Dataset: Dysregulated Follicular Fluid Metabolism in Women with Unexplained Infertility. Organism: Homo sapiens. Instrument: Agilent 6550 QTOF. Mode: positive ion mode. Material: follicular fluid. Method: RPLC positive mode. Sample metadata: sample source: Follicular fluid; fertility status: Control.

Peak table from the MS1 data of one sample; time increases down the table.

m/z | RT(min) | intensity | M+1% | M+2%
298.2189 | 4.70 | 8.0e3 | - | -
446.2337 | 4.70 | 7.5e3 | - | -
189.0998 | 4.70 | 5.7e3 | - | -
140.1054 | 4.70 | 4.9e3 | - | -
174.0530 | 4.70 | 3.4e3 | - | -
317.1533 | 4.70 | 2.7e3 | - | -
362.2494 | 4.70 | 1.5e3 | - | -
224.1311 | 4.70 | 1.3e3 | - | -
259.0559 | 4.70 | 8.8e2 | - | -
171.1106 | 4.75 | 8.4e3 | - | -
266.1359 | 4.75 | 7.8e3 | - | -
348.2330 | 4.75 | 6.9e3 | - | -
301.1162 | 4.75 | 6.0e3 | - | -
153.0887 | 4.75 | 5.3e3 | - | -
336.2348 | 4.75 | 3.1e3 | - | -
249.1468 | 4.75 | 2.7e3 | - | -
180.1007 | 4.75 | 2.6e3 | - | -
335.1638 | 4.75 | 2.6e3 | - | -
325.1609 | 4.75 | 2.3e3 | - | -
320.2026 | 4.75 | 2.1e3 | - | -
410.0972 | 4.75 | 1.7e3 | - | -
218.1721 | 4.75 | 1.4e3 | - | -
344.2032 | 4.82 | 8.9e3 | - | -
123.1150 | 4.82 | 8.4e3 | - | -
347.2181 | 4.82 | 7.9e3 | - | -
271.1643 | 4.82 | 6.8e3 | - | -
184.1312 | 4.82 | 5.6e3 | - | -
213.1107 | 4.82 | 4.3e3 | - | -
310.1234 | 4.82 | 4.1e3 | - | -
222.1701 | 4.82 | 3.8e3 | - | -
148.9428 | 4.82 | 2.8e3 | - | -
170.1155 | 4.82 | 2.7e3 | - | -
225.1455 | 4.82 | 2.5e3 | - | -
172.0152 | 4.82 | 2.1e3 | - | -
320.2389 | 4.82 | 1.8e3 | - | -
373.2305 | 4.82 | 1.7e3 | - | -
141.0890 | 4.88 | 1.4e4 | - | -
245.0763 | 4.88 | 7.9e3 | - | -
153.1254 | 4.88 | 7.1e3 | - | -
177.0521 | 4.88 | 7.1e3 | - | -
333.1996 | 4.88 | 6.2e3 | - | -
135.1150 | 4.88 | 5.7e3 | - | -
163.0716 | 4.88 | 5.4e3 | - | -
142.1205 | 4.88 | 5.3e3 | - | -
172.1675 | 4.88 | 5.0e3 | - | -
236.1372 | 4.88 | 4.6e3 | - | -
182.1156 | 4.88 | 4.5e3 | - | -
181.0696 | 4.88 | 4.0e3 | - | -
365.2381 | 4.88 | 3.8e3 | - | -
292.1564 | 4.88 | 3.4e3 | - | -
206.1177 | 4.88 | 2.5e3 | - | -
265.1387 | 4.88 | 2.3e3 | - | -
189.1244 | 4.88 | 2.0e3 | - | -
272.1482 | 4.88 | 1.7e3 | - | -
150.1098 | 4.88 | 1.6e3 | - | -
418.2756 | 4.88 | 1.6e3 | - | -
309.1748 | 4.88 | 1.4e3 | - | -
151.1463 | 4.93 | 1.3e4 | - | -
244.1514 | 4.93 | 1.2e4 | - | -
332.2041 | 4.93 | 8.2e3 | - | -
133.0837 | 4.93 | 7.8e3 | - | -
315.1321 | 4.93 | 7.4e3 | - | -
223.1295 | 4.93 | 6.9e3 | - | -
167.1407 | 4.93 | 6.4e3 | - | -
313.2118 | 4.93 | 6.1e3 | - | -
287.1069 | 4.93 | 6.1e3 | - | -
149.1303 | 4.93 | 5.9e3 | - | -
139.0732 | 4.93 | 5.2e3 | - | -
331.2235 | 4.93 | 5.1e3 | - | -
374.2488 | 4.93 | 5.0e3 | - | -
392.2610 | 4.93 | 3.8e3 | - | -
166.0851 | 4.93 | 3.8e3 | - | -
207.1346 | 4.93 | 3.4e3 | - | -
268.1508 | 4.93 | 3.2e3 | - | -
202.0833 | 4.93 | 3.1e3 | - | -
311.1830 | 4.93 | 3.1e3 | - | -
175.0345 | 4.93 | 3.0e3 | - | -
336.1389 | 4.93 | 2.7e3 | - | -
114.9824 | 4.93 | 2.6e3 | - | -
191.1035 | 4.93 | 2.6e3 | - | -
239.1602 | 4.93 | 2.4e3 | - | -
279.1542 | 4.93 | 2.4e3 | - | -
258.1087 | 4.93 | 2.0e3 | - | -
263.1258 | 4.93 | 1.9e3 | - | -
349.2351 | 4.93 | 1.7e3 | - | -
402.2423 | 4.93 | 1.7e3 | - | -
139.1096 | 4.98 | 1.3e4 | - | -
269.1330 | 4.98 | 1.2e4 | - | -
109.0998 | 4.98 | 1.1e4 | - | -
364.1914 | 4.98 | 1.1e4 | - | -
237.1445 | 4.98 | 1.1e4 | 21 | -
258.1671 | 4.98 | 1.1e4 | - | -
178.0839 | 4.98 | 9.5e3 | - | -
178.1203 | 4.98 | 8.9e3 | - | -
111.0790 | 4.98 | 8.2e3 | - | -
438.2286 | 4.98 | 7.6e3 | - | -
312.2344 | 4.98 | 7.0e3 | - | -
169.1303 | 4.98 | 6.5e3 | - | -
371.1060 | 4.98 | 6.2e3 | - | -
393.2171 | 4.98 | 5.5e3 | - | -
137.0944 | 4.98 | 5.2e3 | - | -
445.1419 | 4.98 | 4.8e3 | - | -
359.2152 | 4.98 | 4.4e3 | - | -
244.1881 | 4.98 | 4.3e3 | - | -
487.0864 | 4.98 | 3.9e3 | - | -
141.9570 | 4.98 | 3.8e3 | - | -
209.1510 | 4.98 | 3.6e3 | - | -
103.0738 | 4.98 | 3.6e3 | - | -
177.1245 | 4.98 | 3.3e3 | - | -
161.0936 | 4.98 | 2.5e3 | - | -
205.1002 | 4.98 | 2.3e3 | - | -
193.1559 | 4.98 | 2.2e3 | - | -
145.0633 | 4.98 | 2.2e3 | - | -
271.2005 | 4.98 | 2.2e3 | - | -
372.2253 | 4.98 | 2.1e3 | - | -
181.1566 | 4.98 | 1.9e3 | - | -
406.2741 | 4.98 | 1.9e3 | - | -
203.1408 | 4.98 | 1.8e3 | - | -
353.1895 | 4.98 | 1.7e3 | - | -
197.1147 | 4.98 | 1.7e3 | - | -
277.1755 | 4.98 | 1.6e3 | - | -
293.1341 | 4.98 | 1.6e3 | - | -
376.2635 | 4.98 | 1.6e3 | - | -
215.1235 | 4.98 | 1.5e3 | - | -
323.1832 | 4.98 | 1.2e3 | - | -
277.1391 | 5.04 | 9.7e3 | 23 | -
287.1430 | 5.04 | 9.6e3 | 26 | -
125.0943 | 5.04 | 6.6e3 | - | -
326.2125 | 5.04 | 5.1e3 | - | -
270.0586 | 5.04 | 4.7e3 | - | -
151.1094 | 5.04 | 4.6e3 | - | -
373.1968 | 5.04 | 4.2e3 | - | -
128.1050 | 5.04 | 4.2e3 | - | -
361.1919 | 5.04 | 4.1e3 | - | -
228.1023 | 5.04 | 3.5e3 | - | -
307.1968 | 5.04 | 2.7e3 | - | -
377.2266 | 5.04 | 2.4e3 | - | -
325.1959 | 5.04 | 1.9e3 | - | -
299.1879 | 5.04 | 1.9e3 | - | -
228.1746 | 5.04 | 1.8e3 | - | -
125.9847 | 5.04 | 1.8e3 | - | -
407.1865 | 5.09 | 8.4e3 | - | -
150.0898 | 5.09 | 2.6e3 | - | -
358.2162 | 5.09 | 2.4e3 | - | -
116.9934 | 5.09 | 2.2e3 | - | -
314.2142 | 5.14 | 1.6e4 | - | -
168.0642 | 5.14 | 1.3e4 | - | -
124.0744 | 5.14 | 1.3e4 | - | -
182.0248 | 5.14 | 1.1e4 | - | -
108.0431 | 5.14 | 1.0e4 | - | -
154.0473 | 5.14 | 1.0e4 | - | -
317.1174 | 5.14 | 8.1e3 | - | -
117.0677 | 5.14 | 7.4e3 | - | -
123.0650 | 5.14 | 7.3e3 | - | -
342.2448 | 5.14 | 6.7e3 | - | -
246.1463 | 5.14 | 6.3e3 | - | -
375.2119 | 5.14 | 5.7e3 | - | -
141.1367 | 5.14 | 5.2e3 | - | -
109.0502 | 5.14 | 4.5e3 | - | -
168.0092 | 5.14 | 4.0e3 | - | -
357.2020 | 5.14 | 3.6e3 | - | -
170.0785 | 5.14 | 3.0e3 | - | -
226.1774 | 5.14 | 2.9e3 | - | -
167.0013 | 5.14 | 2.7e3 | - | -
290.2655 | 5.14 | 2.4e3 | - | -
119.0267 | 5.14 | 2.3e3 | - | -
335.1422 | 5.14 | 2.3e3 | - | -
301.1220 | 5.14 | 2.3e3 | - | -
124.0381 | 5.14 | 2.1e3 | - | -
173.0106 | 5.14 | 2.0e3 | - | -
156.0094 | 5.14 | 1.8e3 | - | -
406.0598 | 5.19 | 1.3e4 | - | -
281.1921 | 5.19 | 1.3e4 | - | -
175.0135 | 5.19 | 1.0e4 | - | -
149.0941 | 5.19 | 8.8e3 | - | -
167.1040 | 5.19 | 5.7e3 | - | -
295.0675 | 5.19 | 4.4e3 | - | -
133.0638 | 5.19 | 3.0e3 | - | -
339.1918 | 5.19 | 2.9e3 | - | -
212.1246 | 5.19 | 2.9e3 | - | -
187.0127 | 5.19 | 2.6e3 | - | -
160.0809 | 5.19 | 1.4e3 | - | -
192.0518 | 5.23 | 1.4e4 | 17 | -
388.2643 | 5.23 | 1.4e4 | 22 | -
275.1265 | 5.23 | 1.4e4 | 20 | -
419.0731 | 5.23 | 9.2e3 | - | -
121.0997 | 5.23 | 8.0e3 | - | -
328.1953 | 5.23 | 7.4e3 | - | -
209.0565 | 5.23 | 7.2e3 | - | -
108.0794 | 5.23 | 6.1e3 | - | -
429.1026 | 5.23 | 5.0e3 | - | -
183.0782 | 5.23 | 5.0e3 | - | -
425.0906 | 5.23 | 4.9e3 | - | -
341.1495 | 5.23 | 4.4e3 | - | -
301.1588 | 5.23 | 4.2e3 | - | -
149.0576 | 5.23 | 3.8e3 | - | -
364.1248 | 5.23 | 3.7e3 | - | -
421.0711 | 5.23 | 3.2e3 | - | -
196.0988 | 5.23 | 2.8e3 | - | -
403.0962 | 5.23 | 2.7e3 | - | -
